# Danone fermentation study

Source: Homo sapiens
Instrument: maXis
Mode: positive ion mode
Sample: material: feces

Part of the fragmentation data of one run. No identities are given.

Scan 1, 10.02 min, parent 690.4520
87.0464:7 190.9024:11 358.8154:6 667.1091:7 667.4547:52 667.7939:100 668.1232:47 668.4337:6 668.4728:13 668.7980:12 686.7986:17 687.1378:23 687.4629:19 690.4607:8

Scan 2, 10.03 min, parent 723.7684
87.0433:17 337.1115:10 667.4645:75 667.6655:8 667.7902:100 668.1230:70 668.4835:18 685.4387:28 686.4490:7 720.4720:9 720.5195:8 720.8002:8 721.5106:8 721.5821:9

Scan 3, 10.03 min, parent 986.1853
87.0435:29 117.0907:18 157.1041:17 505.3365:25 563.3782:25 621.4238:19 679.4607:25 737.5062:34 795.5541:18 853.5863:22 911.6277:18 969.6663:17 983.7177:15 986.1834:100

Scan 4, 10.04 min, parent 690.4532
99.0854:7 190.9032:9 337.1086:8 365.1417:7 667.4572:100 667.7208:10 667.7908:97 668.1282:54 668.4536:42 679.4626:8 686.7964:19 687.1360:32 687.4846:15 690.4604:13

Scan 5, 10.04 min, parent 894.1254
87.0467:15 186.1185:9 194.1388:9 203.1271:8 359.8386:8 395.3511:9 769.8211:8 815.0620:8 841.9084:9 891.1483:22 891.6447:14 891.7228:9 892.1351:9 894.1266:100

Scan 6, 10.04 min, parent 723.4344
87.0444:5 229.1409:6 663.9390:6 667.4538:80 667.7927:100 668.1284:36 668.4591:31 668.7941:10 685.4418:27 686.4442:7 719.9802:6 720.4567:15 721.4631:8 721.6099:7

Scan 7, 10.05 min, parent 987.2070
87.0441:17 99.0817:9 117.0905:9 389.2505:8 447.2981:10 505.3340:13 563.3768:12 621.4191:12 679.4590:15 737.5052:21 795.5480:18 853.5885:15 965.6671:12 987.2105:100

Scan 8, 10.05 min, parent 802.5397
87.0451:25 117.0909:9 200.1243:10 203.1314:8 338.1133:8 353.9030:10 668.1105:8 799.5631:8 799.6656:9 800.0392:13 800.0835:10 800.5593:37 800.8962:30 802.5356:100

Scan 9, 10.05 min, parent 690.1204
337.1039:13 667.4579:100 667.7936:99 668.1316:65 668.4642:32 668.7933:17 686.1409:13 686.4545:81 686.8011:57 687.1373:62 687.4680:45 687.6091:11 687.8066:23 688.4736:12

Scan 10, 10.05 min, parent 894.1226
87.0448:8 99.0769:12 203.1312:7 302.1656:7 337.1055:8 371.2395:7 417.2433:7 429.2772:8 496.3438:7 667.4628:7 891.1687:10 891.6445:10 892.1401:8 894.1190:100

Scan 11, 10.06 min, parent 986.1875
87.0451:52 117.0908:54 175.1338:30 447.2941:33 563.3781:50 564.3837:31 621.4169:52 679.4581:56 737.5037:57 795.5482:53 853.5832:37 911.6166:33 966.1696:43 986.1888:100

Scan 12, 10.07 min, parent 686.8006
87.0461:12 175.1367:12 337.1036:12 461.0291:13 667.4548:68 667.7344:13 667.7923:100 668.1281:36 668.4662:32 683.4470:11 684.4772:15 684.8021:13 684.9510:11 686.8005:90

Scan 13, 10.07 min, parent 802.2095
81.0311:18 117.0910:11 175.1272:8 233.1797:9 469.7283:8 667.4700:8 667.8007:11 673.5574:8 759.5339:12 787.2117:12 799.2079:8 799.9319:8 800.5582:36 802.2078:100

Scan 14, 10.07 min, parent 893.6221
81.0336:12 87.0427:11 99.0799:9 115.0744:14 117.0924:9 157.1245:13 292.9501:9 411.2964:9 667.4651:15 854.5768:8 874.6085:9 891.1444:31 891.6403:27 893.6242:100

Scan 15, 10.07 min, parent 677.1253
175.1336:3 215.1536:4 337.1028:46 338.1041:6 365.1380:100 366.1379:15 369.2384:3 525.8533:4 631.3958:4 673.4480:3 673.7972:5 674.8312:3 675.4470:3 677.1305:14

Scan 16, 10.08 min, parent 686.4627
81.0288:7 117.0891:11 175.1357:6 251.8280:5 337.1050:5 621.4141:5 653.4441:5 667.4552:26 667.7888:51 668.1205:30 668.4554:6 682.7937:6 684.8105:8 686.4645:100

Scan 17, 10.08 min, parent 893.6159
87.0446:8 99.0820:14 131.0332:7 157.1203:15 331.2263:9 337.0880:7 612.4127:8 700.9822:7 842.9173:7 890.2447:7 891.1445:27 891.6436:16 891.7324:11 893.6255:100

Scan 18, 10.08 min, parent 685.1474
81.0317:52 117.0898:70 244.1671:43 261.1497:52 408.2633:47 447.2952:50 505.3505:55 620.4078:48 666.7574:47 667.4623:78 667.7871:100 668.1263:49 681.4597:52 683.4269:44

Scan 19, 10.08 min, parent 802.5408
87.0430:25 99.0791:10 117.0902:22 213.1095:8 229.1436:7 337.1020:9 394.2420:7 473.3105:8 784.2130:7 799.2256:9 800.4563:9 800.5540:25 800.8750:39 802.5352:100

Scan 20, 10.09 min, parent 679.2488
99.0765:3 337.1052:49 338.1063:9 365.0148:3 365.1347:100 366.1389:21 371.2378:3 675.4835:4 675.9412:3 676.1146:7 676.4520:5 676.7861:19 677.1256:15 677.4034:25

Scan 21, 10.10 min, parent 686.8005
175.1341:5 233.1750:5 272.1761:5 305.8703:5 505.3272:7 622.4718:5 667.4556:15 667.7829:25 668.1248:16 668.4520:10 668.8096:6 679.4592:5 684.8130:9 686.8023:100

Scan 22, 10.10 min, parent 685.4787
81.0676:21 99.0805:25 117.0900:27 186.1252:30 267.1758:30 305.8693:19 306.2062:26 341.2115:24 667.4583:100 667.7797:65 668.1357:21 679.4557:42 683.4235:25 683.4803:21

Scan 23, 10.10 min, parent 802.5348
87.0447:22 226.9512:5 233.1781:6 258.1688:6 276.8448:5 337.1084:7 475.2842:6 750.5040:5 759.5228:8 799.5542:11 799.6123:12 800.5541:25 800.8890:29 802.5352:100

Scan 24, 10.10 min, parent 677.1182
115.0759:6 337.1046:44 338.1059:8 365.1360:100 366.1394:22 367.1485:4 438.2814:5 438.7862:4 467.3151:5 573.3588:5 663.4517:4 673.4355:5 675.4634:12 677.1201:28

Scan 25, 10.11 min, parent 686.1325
81.0308:10 117.0895:8 215.1399:8 266.8419:7 409.2674:10 445.2749:7 667.4548:20 667.7938:15 677.4460:9 680.4624:11 683.9614:8 684.4408:11 684.4883:8 686.1309:100

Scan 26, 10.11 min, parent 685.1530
175.1309:43 247.8296:49 286.8699:49 322.8938:32 409.2686:35 429.2823:52 445.2802:43 606.4280:32 612.4120:34 667.4457:100 667.7961:90 679.4666:30 680.4783:53 685.1456:43

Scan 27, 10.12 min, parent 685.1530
81.0298:88 87.0419:58 115.0753:56 175.1359:90 248.1687:81 286.8592:54 387.2248:42 496.3290:46 621.4128:54 667.4537:52 667.7869:56 677.4417:56 683.4435:65 685.1566:100

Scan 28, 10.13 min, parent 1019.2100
87.0458:8 564.3897:6 621.4062:5 853.5958:7 970.6797:6 989.6655:15 989.7169:6 990.1921:14 1015.7175:7 1016.2274:8 1016.7372:14 1017.2582:6 1017.7016:70 1019.2128:100

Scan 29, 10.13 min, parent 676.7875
99.0838:3 117.0935:3 157.1228:3 257.1636:5 296.1866:3 337.1031:52 338.1033:11 365.1355:100 366.1430:14 379.2543:4 496.3213:3 661.7869:3 672.7958:3 676.7875:23

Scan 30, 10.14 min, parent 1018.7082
87.0433:7 429.2710:4 679.4621:3 739.5053:3 852.5789:3 932.1434:4 989.6982:5 990.1995:6 995.2730:3 1015.2064:9 1015.7429:4 1016.2321:15 1016.7309:19 1018.7073:100

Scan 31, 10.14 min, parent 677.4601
81.0299:10 157.1212:5 215.1431:5 267.1754:7 337.1042:70 338.1075:12 365.1363:100 366.1435:17 370.2368:6 379.2355:11 631.4125:6 675.1353:6 675.4485:9 677.4521:35

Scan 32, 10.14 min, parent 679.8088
99.0790:6 247.1580:7 247.8261:6 337.1045:58 338.1107:8 365.1367:100 366.1402:31 445.2771:6 467.3087:6 676.7897:27 677.1245:35 677.4165:31 677.7803:16 678.1281:5

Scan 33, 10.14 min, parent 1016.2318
81.0322:26 87.0442:37 99.0803:22 117.0892:18 233.1760:14 389.2543:17 621.4158:24 737.5151:20 795.5457:32 796.5457:16 1012.6752:16 1013.1886:16 1013.7438:28 1016.2236:100

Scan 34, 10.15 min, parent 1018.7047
87.0439:5 447.2904:3 564.3654:3 621.4176:3 737.5018:4 738.5176:3 990.6796:3 995.1564:3 1015.2060:13 1015.7045:15 1016.2235:18 1016.6464:3 1016.7168:15 1018.7058:100

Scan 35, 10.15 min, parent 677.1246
101.0957:5 117.0917:5 287.1942:4 337.1042:45 338.1098:9 365.1342:100 366.1396:19 380.2559:4 409.2653:6 429.2924:4 554.3737:4 631.4068:4 675.4236:4 677.1217:35

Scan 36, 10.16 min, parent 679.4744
99.0797:6 117.0914:6 175.1340:6 337.1042:48 338.1056:12 365.1343:100 366.1405:17 676.7866:33 677.1245:41 677.3359:6 677.4070:24 677.4518:24 677.7971:11 679.4653:6

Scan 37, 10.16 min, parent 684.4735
81.0321:53 87.0432:49 117.0917:71 175.1329:74 186.1205:45 233.1761:51 389.2521:70 438.2839:68 447.2921:72 467.3113:47 505.3281:58 621.4192:51 679.4623:100 684.4744:87

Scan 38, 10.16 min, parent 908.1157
81.0318:10 99.0798:15 197.1141:12 337.1033:15 429.2770:11 755.4310:9 777.5619:9 879.0958:10 885.6314:13 904.6079:16 905.1283:37 905.6396:40 906.1593:19 908.1212:100

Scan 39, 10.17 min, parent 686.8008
87.0427:4 99.0785:4 117.0914:7 175.1324:5 247.8318:4 267.1779:3 305.8722:5 325.2202:3 447.2887:4 505.3376:3 684.4753:5 684.8214:5 685.1605:6 686.8005:100

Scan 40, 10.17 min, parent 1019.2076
87.0439:7 157.1219:3 619.3956:3 621.4193:3 679.4670:3 853.5815:2 990.6351:2 1015.2003:7 1015.7202:6 1016.2273:8 1016.7305:8 1017.2327:7 1017.6890:39 1019.2090:100

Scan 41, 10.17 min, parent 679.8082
117.0923:9 186.1217:8 244.1672:7 337.1029:55 338.1036:8 365.1354:100 366.1390:26 447.2978:8 621.4287:7 676.7824:30 677.1193:40 677.4000:38 677.4507:30 677.7923:12

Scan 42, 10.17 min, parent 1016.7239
87.0460:15 115.0751:24 331.2317:21 447.2917:32 505.3341:17 679.4607:43 737.4974:21 911.6362:30 931.6297:17 995.6722:27 1013.7333:21 1014.7393:18 1015.2066:61 1016.7220:100

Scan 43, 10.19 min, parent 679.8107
117.0940:9 175.1323:8 331.2141:6 337.1059:34 338.1050:7 365.1370:100 366.1385:14 389.2569:7 438.2838:6 676.7863:26 677.1215:28 677.4159:28 677.4573:29 677.7861:9

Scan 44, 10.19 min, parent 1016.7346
87.0420:26 99.0798:16 117.0922:24 175.1324:26 203.1261:16 505.3421:18 621.4200:18 679.4612:17 795.5457:21 853.5957:17 854.5916:17 995.1790:18 1015.2216:53 1016.7247:100

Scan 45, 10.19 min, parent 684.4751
81.0290:46 99.0812:57 117.0911:94 244.1647:54 267.1789:47 305.8750:67 325.2206:100 389.2480:64 447.2939:70 467.3130:89 496.3355:51 525.3532:54 679.4661:85 684.4706:63

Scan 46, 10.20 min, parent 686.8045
81.0316:3 117.0922:4 247.8315:3 267.1780:3 305.8722:3 325.2237:3 467.3130:2 563.3798:2 621.4185:2 679.4688:5 684.4812:3 684.8082:3 685.1494:6 686.8040:100

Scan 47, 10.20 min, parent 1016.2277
87.0449:29 99.0795:19 117.0925:22 233.1728:16 337.1040:16 505.3365:16 563.3822:20 679.4583:30 737.5102:22 795.5352:19 853.5958:17 994.6801:20 995.1832:23 1016.2297:100

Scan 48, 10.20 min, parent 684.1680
81.0313:59 87.0438:82 99.0820:57 117.0920:84 215.1453:53 267.1795:63 380.2474:47 447.2950:64 467.3123:54 505.3360:52 525.3485:47 563.3775:72 621.4201:65 679.4603:100

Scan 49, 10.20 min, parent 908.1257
365.1262:6 634.1173:5 820.5388:5 856.1005:5 884.6250:14 885.1157:8 885.6145:7 904.6409:5 904.7534:5 905.1367:33 905.6459:23 906.1417:9 906.5931:6 908.1194:100

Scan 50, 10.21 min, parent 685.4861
87.0439:81 99.0816:64 101.0964:65 117.0913:100 175.1335:55 305.8744:70 325.2141:65 389.2481:65 409.2664:63 447.2927:82 467.3151:59 563.3737:92 679.4698:99 685.4843:82

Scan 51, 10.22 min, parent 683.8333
81.0314:65 87.0441:65 233.1773:68 247.8311:69 267.1816:71 305.8736:63 365.1344:64 389.2522:76 438.2921:94 447.2951:100 467.3119:70 563.3770:65 621.4166:88 679.4669:78

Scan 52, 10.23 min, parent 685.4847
117.0906:46 175.1335:24 186.1240:28 233.1751:28 244.1651:28 267.1772:30 305.8715:45 447.2946:30 467.3100:34 505.3285:36 563.3695:30 621.4168:26 679.4647:55 685.4857:100

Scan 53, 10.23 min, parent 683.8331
117.0909:87 157.1214:49 244.1632:49 247.8313:43 267.1761:52 305.8729:62 325.2205:55 389.2503:50 438.2849:42 447.2918:69 496.3277:42 505.3342:65 621.4169:51 679.4623:100

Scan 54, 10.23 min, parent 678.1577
117.0911:21 175.1326:9 233.1731:12 247.8244:8 273.1894:9 337.1047:54 365.1352:100 366.1366:13 389.2492:11 438.2891:14 447.2902:15 467.3110:14 563.3745:9 675.4683:12

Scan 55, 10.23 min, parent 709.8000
337.1093:7 365.1346:100 366.1397:29 686.1506:10 686.8000:55 686.9707:7 687.1390:76 687.4709:42 687.8016:25 688.1183:16 706.1500:12 706.4644:10 706.8111:8 707.4830:14

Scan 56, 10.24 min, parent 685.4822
87.0428:62 99.0796:80 117.0913:94 175.1316:65 186.1245:61 247.8302:84 305.8717:78 389.2500:62 447.2885:62 467.3047:62 496.3350:72 505.3324:61 621.4166:98 679.4656:100

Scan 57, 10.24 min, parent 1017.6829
87.0442:11 447.2919:8 505.3350:7 563.3731:7 621.4119:8 679.4610:10 737.5072:6 795.5403:8 853.5777:11 995.1772:6 995.6797:5 1015.2008:19 1015.7131:21 1017.6834:100

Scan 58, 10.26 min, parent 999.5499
337.1038:100 338.1085:19 339.1101:7 685.4353:22 686.4342:8

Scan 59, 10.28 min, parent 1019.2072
87.0448:1 505.3317:2 563.3734:2 679.4529:2 737.5053:3 795.5461:2 853.5789:2 1015.2004:2 1015.7073:4 1016.2319:9 1016.7294:10 1017.2334:8 1017.6824:18 1019.2095:100

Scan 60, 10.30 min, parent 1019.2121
447.2949:2 621.4149:2 679.4571:3 737.5045:2 795.5446:3 853.5864:2 911.6310:2 1015.2012:2 1015.7026:2 1016.2281:9 1016.7286:11 1017.2371:8 1017.6791:14 1019.2097:100

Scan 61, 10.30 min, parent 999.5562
337.1053:100 338.1080:18 339.1157:3 341.2376:3 685.4347:16 686.4408:10 687.4524:3 999.5580:2

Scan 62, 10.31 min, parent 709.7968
365.1370:100 366.1370:14 686.4617:8 686.7990:81 687.1391:93 687.4760:71 687.8030:67 688.1397:9 705.8103:11 706.1562:27 706.4781:23 706.8164:22 707.1498:9 707.4931:8

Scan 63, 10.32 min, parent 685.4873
99.0805:52 117.0911:100 215.1476:55 233.1763:50 247.8301:54 267.1778:65 273.1870:49 305.8755:53 325.2178:55 447.2934:72 467.3094:56 505.3364:66 621.4183:68 679.4657:95

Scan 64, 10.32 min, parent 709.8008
365.0974:12 365.1373:100 366.1347:23 686.1188:8 686.8017:83 687.1392:94 687.4727:66 687.8019:38 688.1446:12 706.1510:34 706.4807:44 706.8153:26 707.1494:11 707.4720:14

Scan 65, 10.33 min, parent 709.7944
365.1358:84 366.1395:17 686.8037:93 687.1381:100 687.4730:62 687.8060:28 688.1369:25 688.8122:6 705.8012:10 706.1439:51 706.4819:57 706.8175:18 707.1484:8 707.4830:17

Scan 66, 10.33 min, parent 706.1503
99.0795:9 273.1877:8 337.1061:15 365.1333:100 366.1391:25 686.8007:60 687.1368:52 687.4750:38 687.8065:19 688.1404:9 703.4982:8 703.8139:8 704.4722:24 706.1487:54

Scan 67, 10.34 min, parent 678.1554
117.0915:18 247.8324:26 337.1054:45 365.1350:100 366.1364:22 380.2436:16 389.2509:20 409.2660:18 438.2959:17 447.2900:23 467.8079:15 505.3279:16 551.3334:17 663.4580:21

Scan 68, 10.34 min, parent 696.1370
99.0802:20 337.1028:22 353.8963:15 371.2431:17 385.2391:16 389.2538:20 429.2852:15 437.2802:23 447.2909:19 692.4636:76 692.7977:35 693.1279:21 693.4600:29 696.1400:100

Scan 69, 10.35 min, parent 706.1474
81.0316:8 117.0922:6 351.7330:7 365.1362:100 366.1382:21 686.8022:56 686.8610:6 687.1405:58 687.4732:27 687.8057:17 703.8247:8 704.1491:12 704.4751:17 706.1484:93

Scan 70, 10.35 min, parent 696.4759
87.0442:12 115.0749:19 215.1472:20 226.9433:11 267.8459:14 313.2003:12 551.8912:11 563.3725:11 661.4528:11 679.4575:17 692.7947:23 693.4687:21 694.8344:12 696.4685:100

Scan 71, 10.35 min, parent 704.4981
81.0311:11 87.0415:21 115.0785:13 247.8268:12 248.1633:12 302.2036:14 365.1360:100 366.1410:19 387.2278:14 686.8004:27 687.1364:54 687.4453:12 701.5440:11 702.4709:15

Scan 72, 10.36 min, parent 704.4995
117.0960:9 226.9500:8 233.1779:6 324.8888:5 365.1357:100 366.1438:9 387.2392:5 447.2903:8 686.8016:20 687.1431:16 687.4778:7 701.4445:7 702.1782:5 702.4908:10

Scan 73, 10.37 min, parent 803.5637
87.0437:9 117.0904:14 175.1329:8 233.1717:10 687.1251:8 795.5524:9 799.9186:12 800.5591:12 800.8752:13 801.2280:14 801.3220:9 801.5771:23 801.8996:23 803.5536:100

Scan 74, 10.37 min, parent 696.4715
81.0314:12 87.0451:19 101.0974:10 158.1286:11 186.1254:12 226.9480:10 247.1640:12 329.1960:11 337.1043:21 351.2238:12 693.4686:17 694.1323:12 694.4758:10 696.4668:100

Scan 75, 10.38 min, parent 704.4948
87.0445:36 99.0802:11 157.1203:18 226.9535:13 365.1375:100 366.1400:18 389.2541:11 409.2628:13 447.2965:12 661.4453:11 686.8018:36 687.1318:21 699.1659:15 700.4799:11

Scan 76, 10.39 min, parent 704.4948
81.0309:16 87.0426:15 115.0749:9 117.0922:23 233.1732:10 337.1062:11 343.8911:10 365.1363:100 563.3776:9 686.7949:14 687.1370:30 702.1666:11 702.5007:11 704.4911:74

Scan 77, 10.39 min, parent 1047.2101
87.0436:12 101.0943:5 200.1252:6 262.1647:5 337.1026:5 1017.6884:7 1018.7115:14 1019.1957:11 1019.7167:5 1025.7084:6 1044.2366:14 1044.7274:20 1045.2404:24 1047.2128:100

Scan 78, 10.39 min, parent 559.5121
215.1301:3 247.1053:5 254.9828:3 280.2676:3 389.2452:3 471.3128:4 516.3209:5 537.3674:4 549.3045:3 555.3819:3 556.3901:3 556.4433:3 557.3785:4 559.5143:100

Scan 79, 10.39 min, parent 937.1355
226.9556:10 337.1035:7 364.9785:7 913.6783:7 913.7327:8 914.1185:9 932.6663:10 933.1637:8 933.2690:8 934.1589:12 934.6646:15 934.9990:11 935.1436:10 937.1406:100

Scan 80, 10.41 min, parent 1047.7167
87.0451:11 337.1021:3 1018.6909:6 1019.2050:10 1019.7117:3 1023.7299:4 1024.2117:3 1025.2161:3 1027.7040:3 1044.2261:13 1044.7329:14 1045.2454:10 1045.7534:19 1047.7180:100

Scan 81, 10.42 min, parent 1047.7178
87.0440:9 186.1187:4 359.2050:4 911.6224:4 1018.7159:4 1019.2189:9 1023.7020:6 1024.1929:6 1044.2197:19 1044.7223:18 1045.2408:9 1045.7356:14 1046.2137:7 1047.7223:100

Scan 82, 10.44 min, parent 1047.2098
87.0438:6 117.0900:3 679.4570:5 853.5833:4 1018.7089:4 1019.1938:4 1023.7000:5 1024.2135:7 1025.2081:4 1042.7543:3 1044.2361:17 1044.7325:18 1045.2319:23 1047.2069:100

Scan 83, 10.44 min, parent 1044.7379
81.0312:24 87.0448:78 117.0906:15 319.2104:15 591.3671:30 679.4462:27 959.6306:15 995.1697:19 1023.6991:23 1024.2166:22 1024.6617:18 1042.2473:21 1042.7301:18 1044.7297:100

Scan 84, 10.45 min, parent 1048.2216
87.0444:6 203.1254:3 737.5037:4 853.5856:4 911.6322:4 1023.6858:5 1024.7014:4 1044.2296:10 1044.7297:16 1045.2345:21 1045.7374:11 1046.2622:10 1046.7052:78 1048.2278:100

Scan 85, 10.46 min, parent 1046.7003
81.0322:4 87.0436:20 505.3320:4 563.3792:3 737.5021:4 795.5308:5 911.6239:7 969.6781:5 1023.7019:6 1024.1923:5 1024.7109:5 1044.2366:15 1044.7327:22 1046.7075:100

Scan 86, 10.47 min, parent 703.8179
87.0445:100 101.0974:53 175.1319:52 325.2186:69 365.1341:92 389.2514:66 438.2823:64 447.2956:64 467.3095:54 496.3406:54 505.3329:51 563.3808:56 679.4572:73 703.8131:97

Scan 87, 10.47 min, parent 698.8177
81.0303:21 87.0440:38 233.1767:25 267.1748:19 302.2036:22 438.2849:18 447.2943:24 559.5204:67 560.5224:33 563.3729:19 696.1288:45 696.4727:100 696.8010:40 697.1420:26

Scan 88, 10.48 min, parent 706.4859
81.0307:2 87.0458:3 117.0908:4 186.1249:2 233.1746:2 247.8300:3 305.8724:3 365.1338:7 679.4576:2 703.8177:4 704.1489:6 704.4916:7 704.8325:6 706.4847:100

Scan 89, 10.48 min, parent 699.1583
87.0445:100 117.0901:86 175.1330:44 247.8291:47 438.2876:57 447.2930:57 496.3362:53 559.5113:57 560.5189:88 679.4578:61 696.1359:86 696.4799:59 696.8015:55 697.1394:54

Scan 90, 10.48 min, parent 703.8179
81.0316:60 87.0445:62 117.0899:65 186.1250:73 233.1754:65 305.8741:66 365.1354:77 447.2944:100 467.3123:68 496.3358:55 505.3345:89 621.4191:79 679.4595:74 703.8203:67

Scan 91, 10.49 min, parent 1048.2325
87.0442:3 117.0877:2 505.3440:2 679.4716:2 795.5428:3 853.5720:2 1024.2067:3 1044.2328:6 1044.7308:10 1045.2367:14 1045.7617:14 1046.2627:8 1046.7061:43 1048.2294:100
